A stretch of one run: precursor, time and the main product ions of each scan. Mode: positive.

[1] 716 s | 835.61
dominant [>70%] at m/z 173.08.
major [30-70%] at m/z 226.95.
minor [10-30%] at m/z 362.93,566.89,702.86.
trace [<10%] at m/z 49.17,109.08,132.01,136.96,140.11,146.47,147.55,158.96,171.06,172.09,174.13,175.08,209.04,259.09,286.02,294.94,320.01,401.93,430.91,469.93,498.90,507.30,552.34,566.93,634.89,685.44,704.88,771.48,802.93,833.60,835.53.

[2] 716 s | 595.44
dominant [>70%] at m/z 595.38.
minor [10-30%] at m/z 226.95,362.92,525.29.
trace [<10%] at m/z 129.99,158.96,159.97,240.27,254.29,255.29,282.31,283.35,347.15,354.37,392.91,393.21,393.90,430.90,430.94,440.22,459.90,459.96,526.30,527.15,527.30,528.30,548.26,570.98,584.19,592.32,592.36,593.42,593.88,595.26,595.61,595.76.

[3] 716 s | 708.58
dominant [>70%] at m/z 663.45,708.51.
major [30-70%] at m/z 495.27,664.46.
minor [10-30%] at m/z 439.20,496.27,551.33,607.39.
trace [<10%] at m/z 383.14,440.21,497.27,552.33,608.39,665.46.

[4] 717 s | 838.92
dominant [>70%] at m/z 173.08,226.95.
minor [10-30%] at m/z 174.08,176.15,178.16,362.92,430.91,498.90,566.88,702.86,770.84.
trace [<10%] at m/z 152.06,157.76,158.97,171.06,173.12,174.13,175.08,179.16,183.06,211.13,227.20,246.15,265.96,338.24,431.92,441.26,507.80,530.84,566.96,581.18,634.88,704.87,835.51,838.83,838.87.

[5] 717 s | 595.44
dominant [>70%] at m/z 595.38.
minor [10-30%] at m/z 158.97,226.95,240.27,460.97,509.28,525.29.
trace [<10%] at m/z 95.92,135.00,161.45,184.89,185.89,243.95,252.88,254.06,283.26,283.31,284.30,294.94,320.85,324.33,324.95,332.17,415.31,426.19,437.24,492.55,493.54,494.51,510.58,526.79,527.24,592.59,592.68,593.37,593.65.

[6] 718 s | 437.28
dominant [>70%] at m/z 437.23.
trace [<10%] at m/z 132.99,135.00,184.89,187.06,191.00,204.07,251.05,257.26,298.98,299.10,319.11,320.86,371.17,372.18,395.95,399.17,402.76,434.19,434.29,435.21,435.30.

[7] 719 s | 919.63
dominant [>70%] at m/z 257.10.
minor [10-30%] at m/z 226.95,258.10,261.13,430.92,685.43.
trace [<10%] at m/z 97.79,158.96,170.11,243.94,255.12,256.59,256.98,257.06,257.14,258.07,258.28,259.08,259.11,265.96,325.07,362.92,401.95,442.29,456.83,495.27,503.44,566.92,634.89,677.97,686.44,687.45,687.58,702.86,741.92,853.71.

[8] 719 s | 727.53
dominant [>70%] at m/z 685.44.
major [30-70%] at m/z 686.44.
minor [10-30%] at m/z 687.44.
trace [<10%] at m/z 727.46.

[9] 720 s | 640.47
dominant [>70%] at m/z 640.41.
major [30-70%] at m/z 226.96.
minor [10-30%] at m/z 107.07,108.08,129.99,148.00,150.13,188.11,233.11,275.11,303.14,305.10,312.36,375.19,394.43,401.94,406.06,420.86,430.92,440.21,498.27,498.88,502.34,507.45,508.23,513.26,543.32,570.31,598.90,619.01,637.39,637.42,637.51,640.59,640.63,640.71.

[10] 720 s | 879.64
dominant [>70%] at m/z 217.10.
minor [10-30%] at m/z 218.10,226.95,265.97.
trace [<10%] at m/z 112.54,142.94,154.73,158.96,159.90,196.12,197.30,201.07,213.08,214.08,214.14,215.09,215.13,215.18,218.15,229.64,283.26,320.86,342.39,379.93,391.03,401.94,430.91,437.87,456.32,498.89,515.89,673.88,702.85,742.89,843.65,876.49.

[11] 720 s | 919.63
dominant [>70%] at m/z 257.10.
minor [10-30%] at m/z 158.96,226.95,258.10,261.13.
trace [<10%] at m/z 46.64,80.34,107.80,129.99,161.13,197.97,259.08,260.12,265.96,270.98,304.96,336.92,338.99,362.92,379.91,390.96,401.95,419.76,430.91,469.33,551.32,559.54,566.88,583.87,593.96,685.44,686.45,719.85,787.04,853.69,857.84.

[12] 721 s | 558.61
dominant [>70%] at m/z 558.55.
minor [10-30%] at m/z 517.52.
trace [<10%] at m/z 122.07,149.02,164.95,201.04,221.13,226.96,228.96,256.29,265.96,285.92,293.98,298.06,326.87,328.86,352.89,354.90,381.25,391.17,437.18,451.02,456.19,459.21,511.86,516.31,539.41,539.79,555.31,555.84,555.88,556.41,556.56,558.33,558.65,558.84.

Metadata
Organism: Cyanobacteria
MS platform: maXis
Preparation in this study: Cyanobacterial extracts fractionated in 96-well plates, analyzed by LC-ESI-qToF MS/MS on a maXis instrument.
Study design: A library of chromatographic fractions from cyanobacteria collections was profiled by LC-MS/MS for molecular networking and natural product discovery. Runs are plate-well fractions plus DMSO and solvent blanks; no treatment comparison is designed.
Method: LC-ESI-qToF MS/MS, maXis
Dataset: Cyanobacteria
Accession: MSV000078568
